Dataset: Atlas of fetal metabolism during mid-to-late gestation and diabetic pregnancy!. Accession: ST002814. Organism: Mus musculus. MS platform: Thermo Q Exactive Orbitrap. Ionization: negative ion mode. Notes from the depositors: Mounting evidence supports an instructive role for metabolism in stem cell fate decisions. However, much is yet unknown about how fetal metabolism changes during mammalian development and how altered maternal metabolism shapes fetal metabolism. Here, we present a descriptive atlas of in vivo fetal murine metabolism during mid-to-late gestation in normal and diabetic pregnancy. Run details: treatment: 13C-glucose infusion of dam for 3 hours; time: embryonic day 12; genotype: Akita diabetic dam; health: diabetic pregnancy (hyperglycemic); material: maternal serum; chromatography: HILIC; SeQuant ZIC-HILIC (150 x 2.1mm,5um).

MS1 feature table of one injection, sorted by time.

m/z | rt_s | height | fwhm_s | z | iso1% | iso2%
398.129 | 526 | 2.4e5 | 17 | 1 | 16 | -
307.150 | 526 | 1.5e5 | 20 | 1 | 35 | 20
313.170 | 526 | 7.4e4 | 20 | - | - | -
239.033 | 526 | 7.2e4 | 17 | - | - | -
327.067 | 526 | 7.1e4 | 68 | - | - | -
94.991 | 526 | 3.5e4 | 36 | - | - | -
238.126 | 526 | 3.1e4 | 77 | - | - | -
430.986 | 526 | 2.8e4 | 16 | - | - | -
160.948 | 526 | 1.7e4 | 13 | - | - | -
193.034 | 529 | 5.0e5 | 23 | 1 | 23 | 16
229.011 | 529 | 1.5e5 | 23 | - | - | -
148.023 | 529 | 9.9e4 | 20 | - | - | -
196.044 | 529 | 8.7e4 | 23 | - | - | -
451.124 | 529 | 8.2e4 | 17 | - | - | -
607.129 | 529 | 7.3e4 | 10 | - | - | -
259.012 | 529 | 6.2e4 | 36 | - | - | -
261.027 | 529 | 3.8e4 | 30 | - | - | -
260.088 | 529 | 3.0e4 | 13 | - | - | -
385.061 | 529 | 1.9e4 | 26 | - | - | -
265.032 | 529 | 1.8e4 | 20 | - | - | -
242.990 | 533 | 1.9e5 | 10 | - | - | -
335.046 | 533 | 1.6e5 | 20 | - | - | -
305.098 | 533 | 1.5e5 | 17 | - | - | -
427.005 | 533 | 1.3e5 | 48 | - | - | -
237.987 | 533 | 1.1e5 | 13 | - | - | -
359.048 | 533 | 9.2e4 | 13 | - | - | -
403.074 | 533 | 8.6e4 | 26 | - | - | -
199.054 | 533 | 8.2e4 | 20 | - | - | -
274.140 | 533 | 8.0e4 | 20 | - | - | -
524.981 | 533 | 7.0e4 | 39 | - | - | -
525.940 | 533 | 6.8e4 | 48 | - | - | -
623.916 | 533 | 4.7e4 | 42 | - | - | -
255.912 | 533 | 3.9e4 | 39 | - | - | -
378.885 | 533 | 3.0e4 | 39 | - | - | -
131.070 | 533 | 1.5e4 | 30 | - | - | -
307.006 | 536 | 2.4e5 | 16 | 1 | 11 | -
288.996 | 536 | 2.1e5 | 16 | - | - | -
96.942 | 536 | 1.6e5 | 13 | - | - | -
352.889 | 536 | 1.1e5 | 36 | - | - | -
236.901 | 536 | 1.1e5 | 39 | - | - | -
291.011 | 536 | 9.7e4 | 16 | - | - | -
326.987 | 536 | 8.1e4 | 13 | - | - | -
487.035 | 536 | 7.2e4 | 26 | - | - | -
210.006 | 536 | 6.1e4 | 16 | - | - | -
130.997 | 536 | 5.5e4 | 20 | - | - | -
406.032 | 536 | 4.9e4 | 39 | - | - | -
224.022 | 536 | 4.5e4 | 16 | - | - | -
622.958 | 536 | 3.4e4 | 39 | - | - | -
151.038 | 536 | 1.9e4 | 26 | - | - | -
96.958 | 539 | 4.3e5 | 16 | - | - | -
194.916 | 539 | 2.8e5 | 16 | - | - | -
194.937 | 539 | 1.8e5 | 16 | - | - | -
432.854 | 539 | 1.8e5 | 26 | - | - | -
182.937 | 539 | 1.3e5 | 26 | - | - | -
183.029 | 539 | 1.1e5 | 68 | - | - | -
221.059 | 539 | 1.1e5 | 20 | - | - | -
632.780 | 539 | 9.1e4 | 29 | - | - | -
333.058 | 539 | 6.3e4 | 23 | - | - | -
601.986 | 539 | 6.1e4 | 26 | - | - | -
196.893 | 539 | 5.2e4 | 23 | - | - | -
78.965 | 539 | 4.6e4 | 23 | - | - | -
750.729 | 539 | 3.9e4 | 13 | - | - | -
512.860 | 539 | 2.7e4 | 16 | - | - | -
78.955 | 539 | 2.0e4 | 13 | - | - | -
140.916 | 542 | 4.1e5 | 20 | - | - | -
510.858 | 542 | 3.6e5 | 23 | - | - | -
586.851 | 542 | 3.4e5 | 13 | - | - | -
158.924 | 542 | 2.5e5 | 16 | - | - | -
608.835 | 542 | 1.9e5 | 23 | - | - | -
318.859 | 542 | 1.8e5 | 20 | - | - | -
118.950 | 542 | 1.3e5 | 45 | - | - | -
496.861 | 542 | 1.3e5 | 16 | - | - | -
392.903 | 542 | 1.3e5 | 20 | - | - | -
684.828 | 542 | 1.2e5 | 13 | - | - | -
300.849 | 542 | 1.0e5 | 13 | - | - | -
706.811 | 542 | 1.0e5 | 20 | - | - | -
182.955 | 542 | 9.1e4 | 59 | - | - | -
398.884 | 542 | 8.6e4 | 20 | - | - | -
398.825 | 542 | 8.6e4 | 16 | - | - | -
178.939 | 542 | 8.0e4 | 20 | - | - | -
401.068 | 542 | 6.7e4 | 16 | - | - | -
256.235 | 542 | 6.6e4 | 87 | - | - | -
804.784 | 542 | 6.4e4 | 16 | - | - | -
652.753 | 542 | 6.1e4 | 23 | - | - | -
78.950 | 542 | 5.5e4 | 13 | - | - | -
202.872 | 542 | 4.8e4 | 13 | - | - | -
490.879 | 542 | 4.6e4 | 13 | - | - | -
496.801 | 542 | 4.5e4 | 13 | - | - | -
624.800 | 542 | 4.3e4 | 23 | - | - | -
78.976 | 542 | 3.9e4 | 16 | - | - | -
341.086 | 542 | 3.9e4 | 16 | - | - | -
73.231 | 542 | 3.7e4 | 13 | - | - | -
185.027 | 542 | 3.6e4 | 81 | - | - | -
585.011 | 542 | 3.6e4 | 20 | - | - | -
902.758 | 542 | 3.4e4 | 13 | - | - | -
397.887 | 542 | 3.2e4 | 13 | - | - | -
802.934 | 542 | 3.0e4 | 19 | - | - | -
135.943 | 542 | 2.9e4 | 20 | - | - | -
407.088 | 542 | 2.9e4 | 13 | - | - | -
167.000 | 542 | 2.5e4 | 13 | - | - | -
